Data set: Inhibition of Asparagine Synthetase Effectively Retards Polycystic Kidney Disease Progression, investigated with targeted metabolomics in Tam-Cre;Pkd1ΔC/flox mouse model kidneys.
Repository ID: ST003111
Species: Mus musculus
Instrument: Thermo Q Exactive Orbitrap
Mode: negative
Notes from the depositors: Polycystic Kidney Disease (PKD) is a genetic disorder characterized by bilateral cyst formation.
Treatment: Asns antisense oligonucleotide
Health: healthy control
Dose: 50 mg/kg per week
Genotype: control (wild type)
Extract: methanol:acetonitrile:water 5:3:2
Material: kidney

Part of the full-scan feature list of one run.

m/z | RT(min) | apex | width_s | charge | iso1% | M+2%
375.277 | 2.84 | 1.9e5 | 3 | - | - | -
151.040 | 2.84 | 6.4e4 | 11 | - | - | -
365.247 | 2.84 | 3.8e5 | 2 | 1 | 24 | 32
136.863 | 2.84 | 1.4e5 | 2 | - | - | -
433.332 | 2.84 | 1.1e5 | 2 | - | - | -
313.129 | 2.84 | 5.4e4 | 2 | - | - | -
80.917 | 2.85 | 5.3e5 | 6 | - | - | -
112.988 | 2.85 | 8.1e4 | 4 | - | - | -
481.302 | 2.85 | 6.0e4 | 4 | - | - | -
403.325 | 2.86 | 3.8e5 | 2 | - | - | -
609.528 | 2.86 | 3.8e5 | 2 | 1 | 41 | -
715.610 | 2.86 | 3.1e5 | 2 | 1 | 46 | -
337.205 | 2.86 | 1.6e5 | 2 | - | - | -
547.422 | 2.86 | 1.3e5 | 3 | - | - | -
185.118 | 2.86 | 8.2e4 | 3 | - | - | -
245.067 | 2.86 | 7.6e4 | 6 | - | - | -
798.537 | 2.86 | 6.7e4 | 5 | - | - | -
787.511 | 2.86 | 6.4e4 | 3 | - | - | -
791.523 | 2.86 | 6.3e4 | 5 | - | - | -
317.124 | 2.86 | 5.3e4 | 5 | - | - | -
173.046 | 2.86 | 5.7e5 | 66 | - | - | -
740.525 | 2.86 | 5.7e5 | 5 | - | - | -
635.544 | 2.86 | 5.2e5 | 2 | 1 | 55 | -
869.611 | 2.86 | 9.6e4 | 21 | - | - | -
838.433 | 2.86 | 9.3e4 | 4 | - | - | -
713.494 | 2.86 | 8.8e4 | 2 | - | - | -
243.124 | 2.86 | 8.1e4 | 15 | - | - | -
287.223 | 2.86 | 7.8e4 | 1 | - | - | -
753.625 | 2.86 | 6.9e4 | 1 | - | - | -
175.061 | 2.86 | 6.6e4 | 5 | - | - | -
199.098 | 2.86 | 6.5e4 | 14 | - | - | -
874.597 | 2.86 | 6.5e4 | 6 | - | - | -
743.543 | 2.86 | 6.1e4 | 7 | - | - | -
580.360 | 2.86 | 5.9e4 | 2 | - | - | -
748.569 | 2.86 | 5.5e4 | 6 | - | - | -
389.325 | 2.87 | 4.7e5 | 10 | - | - | -
136.863 | 2.87 | 1.8e5 | 2 | - | - | -
389.284 | 2.87 | 1.3e5 | 5 | - | - | -
171.066 | 2.87 | 7.6e4 | 11 | - | - | -
572.482 | 2.87 | 7.2e4 | 7 | - | - | -
161.046 | 2.87 | 6.8e4 | 25 | - | - | -
201.113 | 2.87 | 6.3e4 | 5 | - | - | -
450.297 | 2.87 | 1.1e5 | 4 | - | - | -
354.247 | 2.87 | 9.4e4 | 7 | - | - | -
864.449 | 2.87 | 8.9e4 | 14 | - | - | -
404.328 | 2.87 | 7.8e4 | 3 | - | - | -
724.520 | 2.87 | 7.8e4 | 8 | - | - | -
146.035 | 2.87 | 7.0e4 | 5 | - | - | -
558.402 | 2.87 | 6.3e4 | 3 | - | - | -
715.492 | 2.87 | 6.2e4 | 8 | - | - | -
595.371 | 2.87 | 5.9e4 | 5 | - | - | -
464.315 | 2.87 | 1.4e5 | 13 | - | - | -
723.498 | 2.87 | 7.3e4 | 11 | - | - | -
627.411 | 2.87 | 7.1e4 | 3 | - | - | -
203.056 | 2.87 | 6.3e4 | 17 | - | - | -
902.522 | 2.87 | 6.1e4 | 5 | - | - | -
136.991 | 2.87 | 6.1e4 | 8 | - | - | -
327.254 | 2.88 | 1.4e5 | 2 | - | - | -
237.099 | 2.88 | 9.0e4 | 14 | - | - | -
655.456 | 2.88 | 7.1e4 | 14 | - | - | -
85.030 | 2.88 | 6.8e4 | 23 | - | - | -
301.129 | 2.88 | 5.8e4 | 10 | - | - | -
202.076 | 2.88 | 5.3e4 | 2 | - | - | -
485.348 | 2.88 | 1.9e5 | 2 | - | - | -
196.029 | 2.88 | 8.7e4 | 5 | - | - | -
159.030 | 2.88 | 7.3e4 | 5 | - | - | -
405.304 | 2.88 | 6.9e4 | 6 | - | - | -
841.535 | 2.88 | 6.6e4 | 12 | - | - | -
249.078 | 2.88 | 6.5e4 | 2 | - | - | -
415.307 | 2.89 | 1.3e5 | 2 | - | - | -
899.565 | 2.89 | 8.3e4 | 4 | - | - | -
792.551 | 2.89 | 7.7e4 | 4 | - | - | -
760.518 | 2.89 | 7.2e4 | 1 | - | - | -
112.999 | 2.89 | 6.8e4 | 9 | - | - | -
526.294 | 2.89 | 6.0e4 | 3 | - | - | -
365.257 | 2.89 | 5.8e4 | 2 | - | - | -
83.025 | 2.89 | 5.5e5 | 2 | - | - | -
425.364 | 2.89 | 8.1e4 | 2 | - | - | -
111.009 | 2.89 | 5.4e4 | 2 | - | - | -
390.330 | 2.90 | 8.9e4 | 4 | - | - | -
393.313 | 2.90 | 8.5e4 | 2 | - | - | -
597.368 | 2.90 | 8.3e4 | 9 | - | - | -
487.419 | 2.90 | 7.0e4 | 10 | - | - | -
839.564 | 2.90 | 6.1e4 | 3 | - | - | -
115.076 | 2.90 | 5.7e4 | 3 | - | - | -
725.997 | 2.90 | 5.3e4 | 2 | - | - | -
381.337 | 2.91 | 1.7e5 | 2 | 1 | 35 | -
846.616 | 2.91 | 7.6e4 | 14 | - | - | -
389.272 | 2.91 | 6.4e4 | 5 | - | - | -
113.061 | 2.91 | 5.7e4 | 14 | - | - | -
475.382 | 2.91 | 5.2e4 | 4 | - | - | -
597.528 | 2.91 | 5.8e5 | 4 | 1 | 42 | -
389.341 | 2.91 | 7.5e4 | 10 | - | - | -
341.196 | 2.91 | 6.4e4 | 21 | - | - | -
473.403 | 2.91 | 6.3e4 | 4 | - | - | -
269.249 | 2.91 | 5.8e4 | 5 | - | - | -
868.607 | 2.92 | 1.7e5 | 3 | - | - | -
641.591 | 2.92 | 1.7e5 | 3 | 1 | 57 | -
160.937 | 2.92 | 1.1e5 | 3 | - | - | -
816.576 | 2.92 | 8.0e4 | 9 | - | - | -
